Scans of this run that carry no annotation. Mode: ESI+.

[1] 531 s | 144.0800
m/e: 99.1208,100.0117,101.0913,102.0880,103.1423,113.0406,116.0903,117.1091,127.0438,128.0648,129.0983
rel. int.: 505,25,40,87,35,60,126,402,999,47,34

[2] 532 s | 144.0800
m/e: 57.0813,84.9951,99.0832,100.0332,101.0246,102.0747,112.1107,115.0102,117.1496,126.1403,127.0797,128.0416
rel. int.: 30,93,254,31,170,161,313,118,598,416,999,56

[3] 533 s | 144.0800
m/e: 74.0122,99.1341,101.0553,109.1324,113.0931,115.9788,117.1323,118.9308,126.1313,127.0378,128.1703
rel. int.: 60,280,47,275,65,83,524,34,110,999,128

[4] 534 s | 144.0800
m/e: 75.0055,84.1208,89.1154,97.0619,98.1120,99.0984,101.1155,112.0868,112.9614,115.0553,118.1112,126.1537,127.0935,128.0333
rel. int.: 40,374,30,68,310,324,92,999,26,43,163,347,804,86

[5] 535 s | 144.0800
m/e: 84.0993,95.0594,99.0988,100.9787,102.0895,111.0923,116.1136,117.1375,117.9834,125.9915,127.1184
rel. int.: 58,42,274,27,29,42,151,330,34,191,999

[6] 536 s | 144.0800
m/e: 70.0965,88.0798,98.0835,99.0550,100.1144,109.0639,111.0836,112.1092,116.1580,117.0359,126.1319,127.0733,128.0227
rel. int.: 39,67,179,309,23,33,23,408,134,291,304,999,85

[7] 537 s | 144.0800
m/e: 71.0081,74.0745,85.0368,91.0290,99.1160,101.0963,112.1329,117.1219,126.1563,127.0385
rel. int.: 35,44,84,28,489,64,999,368,407,888

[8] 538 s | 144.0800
m/e: 88.0450,98.0359,99.0594,100.0962,102.0474,109.1039,111.0741,112.0835,112.9937,115.0422,116.0831,117.1296,117.9730,127.0299
rel. int.: 29,241,319,45,49,31,54,748,35,24,243,217,30,999

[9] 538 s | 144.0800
m/e: 85.0712,98.0940,99.0838,101.1304,111.0876,112.1204,113.1059,127.0873,128.0344
rel. int.: 110,495,295,79,93,598,42,999,39

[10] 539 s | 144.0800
m/e: 97.1312,100.0712,102.0752,112.1540,115.1397,122.0614,126.1112,127.0825
rel. int.: 23,27,100,432,27,24,173,999

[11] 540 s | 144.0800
m/e: 84.1066,85.0258,88.0196,99.0953,101.0322,102.1152,112.0662,115.1192,116.1230,117.1382,126.1058,127.0536,128.0356
rel. int.: 220,31,112,270,87,94,498,81,123,130,225,999,21

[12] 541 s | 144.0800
m/e: 60.0273,85.1040,87.0995,99.0487,102.1341,109.0915,111.0557,112.0647,112.9815,115.0933,116.1354,117.0694,126.1426,127.0355
rel. int.: 23,85,26,450,90,98,98,940,48,43,191,156,188,999

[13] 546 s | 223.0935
m/e: 149.1430,163.1353,165.1695,166.1410,177.1142,178.1340,179.0742,181.1503,191.0518,195.0853,205.0601,207.0814,209.0059,223.0951
rel. int.: 165,251,324,83,188,219,158,79,937,142,999,86,84,83

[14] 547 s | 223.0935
m/e: 149.1379,151.0221,163.1869,165.1950,177.1724,178.1055,179.1136,181.1978,190.9989,195.0419,204.1204,205.0194,207.1199,209.0156
rel. int.: 185,112,176,402,141,158,170,87,923,146,203,999,101,132

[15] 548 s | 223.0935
m/e: 149.1041,163.1714,167.1102,177.1402,178.1298,179.1141,180.1253,190.9958,195.1632,204.1608,205.0300,206.8623,208.9493,223.0924
rel. int.: 151,131,76,179,248,188,87,925,116,211,999,80,111,81

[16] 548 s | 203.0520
m/e: 85.0566,103.0269,131.1637,142.1642,143.1835,150.1389,157.0230,159.1028,160.1626,171.0937,173.0168,175.1457,185.0350,188.1944
rel. int.: 592,196,326,434,203,181,699,345,329,499,911,375,999,157

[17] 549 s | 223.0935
m/e: 148.9602,151.0365,163.1705,165.0888,166.1857,177.0818,178.0897,179.1526,190.9527,192.9918,194.9239,204.1952,205.0153,209.0147
rel. int.: 125,107,125,379,72,225,225,136,997,88,204,205,999,84

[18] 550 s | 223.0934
m/e: 149.1399,151.0653,163.0796,165.1034,177.1789,178.1204,179.0425,190.9689,193.0655,195.1510,204.1898,205.1053,207.0857,208.9841
rel. int.: 79,69,153,265,154,201,164,853,91,139,164,999,69,116

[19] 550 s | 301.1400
m/e: 171.0494,189.1670,201.0992,229.1800,241.2085,245.1297,255.1536,256.1711,257.1139,258.2394,269.2268,273.2935,283.2570,284.2733
rel. int.: 91,22,47,26,24,999,156,43,207,29,78,29,122,28

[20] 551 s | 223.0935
m/e: 149.1433,151.1133,163.1916,165.1249,166.1913,167.1568,176.9823,178.2024,179.1377,190.9948,193.0824,195.0362,205.0614,209.0617
rel. int.: 92,99,145,260,58,65,193,229,155,999,104,159,920,146

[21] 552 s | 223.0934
m/e: 149.0348,151.0540,165.1356,167.0525,177.1188,178.0878,179.1212,187.2022,190.9691,193.0176,195.1302,204.0945,205.0196,208.9557
rel. int.: 142,93,309,77,199,181,125,64,818,66,111,171,999,114

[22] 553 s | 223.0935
m/e: 149.1437,151.0284,163.1240,165.1767,177.1439,178.1586,179.1075,187.1996,190.9720,193.0222,195.0366,204.0883,205.0422,208.9564
rel. int.: 138,88,98,244,170,148,150,55,851,63,123,81,999,88

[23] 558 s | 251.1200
m/e: 147.0553,190.9701,205.0650,206.0244,206.9523,209.0744,218.9775,222.9992,233.0831,237.0570
rel. int.: 22,43,90,20,45,31,204,999,162,29

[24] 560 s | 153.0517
m/e: 83.1083,95.0687,97.0896,107.0604,109.1285,121.0229,123.0268,125.0942,135.0407,136.0820,139.1272
rel. int.: 48,59,60,153,87,999,60,359,792,44,78

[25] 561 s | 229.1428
m/e: 101.0949,111.1049,129.1018,141.0859,147.1033,185.0643,187.1301,193.1723,197.0405,199.0962,201.0628,211.1714
rel. int.: 33,85,346,40,452,24,20,108,127,21,51,999

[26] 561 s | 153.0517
m/e: 79.1150,93.0852,110.0374,111.1413,121.0637,125.0771,135.1089,136.1164,139.1420
rel. int.: 32,80,27,110,999,346,771,41,78

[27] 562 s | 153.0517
m/e: 95.1206,97.1250,107.0836,109.1439,121.0457,123.0689,125.1128,135.0633,136.0772,138.9679
rel. int.: 33,51,117,66,999,63,350,703,40,57

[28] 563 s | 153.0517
m/e: 79.0840,83.0654,93.0867,95.0544,97.1365,107.0526,109.0782,111.0867,121.0583,121.9650,125.0425,135.0486,136.1386,139.0949
rel. int.: 27,35,57,34,47,125,96,165,999,22,317,625,56,60

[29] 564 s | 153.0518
m/e: 83.1096,95.1245,97.1319,109.1376,111.1347,121.0692,125.1101,135.1000,136.1616,139.0608
rel. int.: 21,34,39,87,114,999,332,722,31,76

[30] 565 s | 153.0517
m/e: 107.1116,111.0884,121.0240,123.0835,125.0892,135.0696,136.1335,139.0346
rel. int.: 103,176,999,32,294,855,34,89

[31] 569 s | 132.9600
m/e: 88.9920,90.0740,101.0609,105.1006
rel. int.: 999,25,457,130

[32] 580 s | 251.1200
m/e: 190.9503,204.9880,206.8520,209.0043,219.0006,223.0016,233.1097
rel. int.: 42,56,51,35,138,999,119

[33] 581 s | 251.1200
m/e: 190.9606,204.9687,207.0575,209.0225,219.0200,223.0385,233.1309,236.9922
rel. int.: 41,56,43,35,133,999,102,20

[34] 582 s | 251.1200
m/e: 190.9536,204.9716,206.8929,209.0197,218.9564,222.9931,233.0964
rel. int.: 47,52,59,36,151,999,102

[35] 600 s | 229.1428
m/e: 111.0950,129.1027,141.0885,147.0926,183.1327,185.0710,186.0591,187.0612,193.1552,197.0218,199.0710,201.0999,211.1730
rel. int.: 73,407,55,519,48,35,36,35,130,68,21,107,999

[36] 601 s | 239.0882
m/e: 112.1363,131.1539,133.0624,179.1345,182.1402,183.0421,192.0716,193.0469,195.0540,197.0951,203.1608,207.0378,211.0280,221.1676
rel. int.: 66,999,37,51,45,36,43,50,68,64,31,388,73,307

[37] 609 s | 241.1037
m/e: 131.1554,180.1229,181.1001,194.1367,195.0547,197.0429,199.1203,205.1887,208.1535,209.1205,211.0821,213.0935,222.1371,223.1350
rel. int.: 239,302,453,213,211,157,99,130,103,999,101,333,390,731

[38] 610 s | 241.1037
m/e: 131.1299,132.1746,179.1054,180.0829,181.0380,193.0487,194.0620,195.0765,197.0266,209.1028,213.1278,221.1417,222.0797,223.1183
rel. int.: 74,61,340,999,507,131,607,316,263,277,115,75,937,564

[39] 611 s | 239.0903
m/e: 179.0983,193.0885,221.0853
rel. int.: 999,548,756

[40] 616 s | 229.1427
m/e: 111.1232,129.1028,141.1814,147.0747,183.0952,184.9014,186.0159,193.1534,197.0717,211.1473
rel. int.: 77,345,45,439,24,40,25,103,67,999

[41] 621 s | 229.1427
m/e: 129.1020,147.0499,187.1417,193.1003,197.0237,201.1040,202.2180,211.1288
rel. int.: 375,445,34,112,67,53,22,999

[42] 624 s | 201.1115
m/e: 101.0739,111.1308,129.0851,145.1593,147.1762,155.0412,159.1205,165.1116,169.0613,173.1488,174.1411,183.1241,184.1077
rel. int.: 41,261,914,26,81,36,42,30,80,56,26,999,31

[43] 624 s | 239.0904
m/e: 131.1344,179.0918,193.0948,221.0789
rel. int.: 33,999,569,792

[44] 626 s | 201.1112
m/e: 101.1177,111.1331,129.1033,147.0771,155.1935,165.1246,169.1149,171.0995,173.1141,183.1121
rel. int.: 41,274,955,76,26,24,71,29,63,999

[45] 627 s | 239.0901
m/e: 131.1340,179.0946,193.0741,221.0861
rel. int.: 51,999,569,805

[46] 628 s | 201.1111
m/e: 111.0630,129.0775,145.1154,147.0601,153.0936,155.1083,157.1717,159.1677,165.1330,169.1395,171.0803,173.0941,183.0869
rel. int.: 288,890,35,65,21,31,24,53,28,59,25,85,999

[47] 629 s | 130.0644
m/e: 71.0132,74.0698,85.0688,86.0784,87.0728,103.0376,111.1531,116.0702,117.0979
rel. int.: 28,999,270,380,939,296,46,134,63

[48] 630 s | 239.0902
m/e: 131.1594,179.0714,193.0772,206.9744,221.0852
rel. int.: 80,999,554,20,849

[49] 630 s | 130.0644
m/e: 84.0967,84.9994,86.1016,87.0919,99.0649,101.0789,111.0667,112.1458,113.0616
rel. int.: 999,82,76,162,63,36,27,211,83

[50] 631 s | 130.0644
m/e: 85.0518,86.0840,86.9875,88.0500,98.0443,99.1278,102.0947,115.1206,117.1243
rel. int.: 125,265,443,356,439,62,999,31,37

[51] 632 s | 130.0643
m/e: 57.0258,70.0926,86.9814,99.0828,102.1175,103.1393,112.1303,113.1026
rel. int.: 90,244,999,163,827,68,705,209

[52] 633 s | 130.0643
m/e: 74.0809,84.0684,85.1137,87.0785,88.1068,98.0867,101.0546,102.1390,112.1373
rel. int.: 188,999,115,169,67,33,66,255,171

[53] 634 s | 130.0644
m/e: 56.0151,82.9166,87.0266,88.1053,89.1145,91.0859,100.1289,100.9399,102.0724,109.9836,112.1313,116.9298,119.1193
rel. int.: 57,28,220,160,41,101,40,71,999,56,368,20,26

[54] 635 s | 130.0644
m/e: 74.0815,86.0484,87.0227,88.1075,96.9692,115.0985,121.1045
rel. int.: 440,637,999,675,54,45,63

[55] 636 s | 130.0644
m/e: 84.1036,87.1060,90.9954,101.1056,116.0986
rel. int.: 999,211,78,36,20

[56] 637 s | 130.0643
m/e: 57.0804,70.0139,84.0544,86.0882,87.0391,99.1216,101.1184,112.0977,113.1322
rel. int.: 25,53,999,131,267,50,50,211,79

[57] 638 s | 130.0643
m/e: 57.0636,60.0428,86.0988,87.0461,95.0782,97.0647,98.1348,100.0620,107.0032,112.1216
rel. int.: 46,59,407,999,119,143,352,84,59,586

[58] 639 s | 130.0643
m/e: 56.0870,71.0778,82.0989,86.0568,86.9962,98.1222,99.1291,99.9260,103.0504,110.0767,112.1381
rel. int.: 79,78,33,314,999,355,270,68,30,173,578

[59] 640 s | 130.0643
m/e: 73.1016,74.0965,76.8838,85.1185,87.0918,96.9639,100.0562,101.0864,114.1060
rel. int.: 40,573,34,593,999,89,53,89,50

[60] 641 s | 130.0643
m/e: 58.0815,75.0762,84.0822,85.1166,87.0713,97.1253,102.0918,112.1512
rel. int.: 66,24,999,56,231,61,366,217

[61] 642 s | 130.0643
m/e: 57.0035,74.1057,75.0624,84.0815,85.0833,87.0894,88.1007,91.1069,99.0324,99.9489,113.1435
rel. int.: 32,116,21,999,67,180,151,38,50,23,117

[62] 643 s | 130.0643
m/e: 72.0071,73.0310,83.1107,85.0519,86.0420,87.0527,88.9630,98.1347,99.0726,103.0516,109.0930,111.0230,112.1196
rel. int.: 29,45,56,326,401,999,146,286,348,52,92,45,443

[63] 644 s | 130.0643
m/e: 72.1059,74.0879,84.0538,85.0504,86.0682,87.0668,98.0857,99.0658,101.1025,102.1314,103.0199,110.1514,111.1413,115.9556
rel. int.: 36,80,999,162,142,322,95,121,46,361,30,39,39,23

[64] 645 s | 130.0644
m/e: 74.1078,84.1136,85.1044,86.0938,86.9979,88.0684,91.1192,97.1290,98.1269,100.1366,108.1088,113.1287,115.0926
rel. int.: 109,999,97,213,349,205,51,39,135,25,23,156,60

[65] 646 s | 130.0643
m/e: 71.0642,82.0856,84.9786,86.0981,87.0742,89.0495,94.9702,97.1145,100.0524,101.0268,112.0939,114.1350,115.0575,125.9087
rel. int.: 45,44,374,274,999,67,31,73,51,81,550,34,63,25

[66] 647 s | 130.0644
m/e: 57.0299,84.0691,86.0280,87.0177,97.0596,99.9516,102.1330
rel. int.: 25,999,165,447,22,27,544

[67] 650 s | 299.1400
m/e: 225.1573,226.1786,238.1766,239.1891,240.1845,254.2254,255.2117,256.2065,257.1947,271.2338,272.1932,281.2500,282.2126,284.1918
rel. int.: 59,98,69,159,197,180,130,67,147,999,74,89,171,300

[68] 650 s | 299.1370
m/e: 226.1291,238.1945,239.1833,240.1468,253.1734,254.1893,255.1918,256.1746,257.2035,271.2214,272.1553,281.2212,282.1976,284.1810
rel. int.: 102,76,166,196,64,155,130,65,158,999,113,93,155,272

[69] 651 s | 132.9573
m/e: 86.1054,86.9752,88.0562,88.9453,91.0806,93.0897,101.0072,105.0642,106.1445,115.1080
rel. int.: 45,68,60,560,44,36,541,999,25,22

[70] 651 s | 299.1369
m/e: 198.1379,212.1946,226.1828,238.2209,239.2061,240.2091,254.2245,255.2684,257.2214,271.2595,272.2442,281.2596,282.2268,284.2372
rel. int.: 66,74,115,66,150,210,156,187,169,999,115,77,153,241

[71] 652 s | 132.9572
m/e: 86.0867,88.0646,88.9920,90.1160,101.0439,105.0897,106.0564
rel. int.: 56,45,565,43,547,999,33

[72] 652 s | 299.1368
m/e: 225.1678,226.1543,238.1793,239.1917,240.2033,254.2093,255.2185,256.1994,257.2036,271.2214,272.1966,281.2150,282.2081,284.1999
rel. int.: 71,136,73,192,215,156,172,74,171,999,124,99,177,274

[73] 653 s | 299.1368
m/e: 212.1269,226.1284,238.1587,239.1568,240.1453,254.1503,255.1993,256.1645,257.1494,271.2160,272.1989,281.1521,282.1309,284.1486
rel. int.: 69,126,76,192,211,148,167,73,178,999,116,98,149,248

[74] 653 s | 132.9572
m/e: 89.0044,90.0760,101.0632,105.1161
rel. int.: 572,22,562,999

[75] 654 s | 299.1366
m/e: 212.1818,226.1354,238.1976,239.1954,240.1892,254.2077,255.2227,256.1955,257.2111,271.2318,272.1985,281.1646,282.2157,284.2054
rel. int.: 78,110,70,177,237,147,177,70,186,999,113,84,165,265

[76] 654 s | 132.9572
m/e: 87.1185,88.0711,89.0195,90.0472,91.0879,101.0892
rel. int.: 75,112,866,25,53,999

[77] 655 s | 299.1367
m/e: 225.1552,226.1232,238.1534,239.1558,240.1860,254.1798,255.1832,256.1894,257.1931,271.2251,272.2042,281.2512,282.1952,284.1838
rel. int.: 70,145,68,193,231,183,176,70,196,999,111,108,151,284

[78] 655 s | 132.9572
m/e: 86.0985,88.0847,88.9873,90.0051,93.0439,101.0190,105.1018,106.0701
rel. int.: 40,70,568,24,52,531,999,24

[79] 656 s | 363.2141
m/e: 241.2251,249.2197,251.2745,267.2760,269.3240,279.3133,281.3136,285.3359,291.3087,297.3582,309.3394,315.3399,327.3344,345.3593
rel. int.: 84,69,88,290,152,77,151,63,176,222,624,77,999,558

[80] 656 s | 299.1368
m/e: 212.2477,226.1807,238.2417,239.2361,240.2159,254.2205,255.2424,256.2599,257.2617,271.2472,272.2303,281.2902,282.2509,284.2457
rel. int.: 78,117,75,157,200,149,181,73,185,999,113,89,151,283

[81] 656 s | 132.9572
m/e: 87.1108,88.9731,91.0067,101.0523,105.0518,119.0238
rel. int.: 57,536,29,446,999,31

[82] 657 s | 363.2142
m/e: 121.0862,223.1726,251.1900,267.2519,269.2384,279.2375,281.2580,285.2430,291.2576,297.2733,309.2862,315.3288,327.2924,345.2797
rel. int.: 108,68,71,278,145,77,128,77,168,223,570,66,999,627

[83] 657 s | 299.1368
m/e: 198.1082,212.1455,226.1578,238.1957,239.1477,240.1693,254.2075,255.2427,257.2058,271.2203,272.2026,281.2259,282.1949,284.2084
rel. int.: 75,76,151,72,193,225,154,179,183,999,143,118,154,307

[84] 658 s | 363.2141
m/e: 121.0773,241.2264,251.2158,267.2422,269.2344,279.2654,281.2434,291.2452,297.2654,300.3711,309.2748,315.3037,327.2830,345.2547
rel. int.: 107,88,83,314,156,87,165,168,232,103,617,84,999,623

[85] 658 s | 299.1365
m/e: 198.1880,212.1283,226.1320,238.1965,239.1719,240.1840,254.2033,255.2277,257.1898,271.2349,272.2025,281.2585,282.2214,284.1843
rel. int.: 75,74,137,66,182,202,159,178,176,999,125,124,163,268

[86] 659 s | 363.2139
m/e: 121.1046,249.2213,251.1944,267.1980,269.2252,279.2312,281.2150,291.2550,297.2862,300.3608,309.2551,315.3206,327.2542,345.2452
rel. int.: 130,75,71,280,133,86,157,178,224,103,554,86,999,588

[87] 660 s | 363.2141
m/e: 121.0762,241.2250,249.2508,251.1840,267.2628,269.2754,281.2635,285.2738,291.2695,297.3010,309.2737,315.3044,327.3023,345.2513
rel. int.: 108,87,75,87,290,137,158,64,160,205,626,72,999,599

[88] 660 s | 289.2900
m/e: 163.0051,169.0642,193.1784,202.1378,206.2215,213.0862,225.1258,227.0387,229.2708,238.1977,253.1830,261.2856,272.2009,287.2205
rel. int.: 448,380,381,395,471,479,506,820,438,344,402,999,370,370

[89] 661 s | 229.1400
m/e: 111.0699,129.0484,141.1265,147.0720,173.1862,176.2227,185.1620,187.1777,193.0941,197.0590,199.0735,201.1169,211.1384,212.2055
rel. int.: 65,381,45,517,38,29,44,92,120,59,28,78,999,110

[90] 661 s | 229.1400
m/e: 111.0818,129.0737,141.0960,147.0647,169.1255,179.1838,183.0923,187.0847,193.1221,194.1708,197.0421,201.1855,211.1330,212.2398
rel. int.: 89,325,27,390,31,29,53,49,124,65,64,44,999,110

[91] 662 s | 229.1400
m/e: 111.0959,129.0540,147.0717,176.2082,183.1463,185.0508,187.1516,193.0848,194.1404,197.0980,198.9748,201.1592,211.1325,212.1974
rel. int.: 57,300,372,29,30,31,69,98,67,100,45,37,999,89

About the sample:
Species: Homo sapiens
MS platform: LTQ Orbitrap Velos (Thermo Scientific)
Study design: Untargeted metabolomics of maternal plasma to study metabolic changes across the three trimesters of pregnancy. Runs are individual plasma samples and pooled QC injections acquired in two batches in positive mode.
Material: maternal plasma
Study: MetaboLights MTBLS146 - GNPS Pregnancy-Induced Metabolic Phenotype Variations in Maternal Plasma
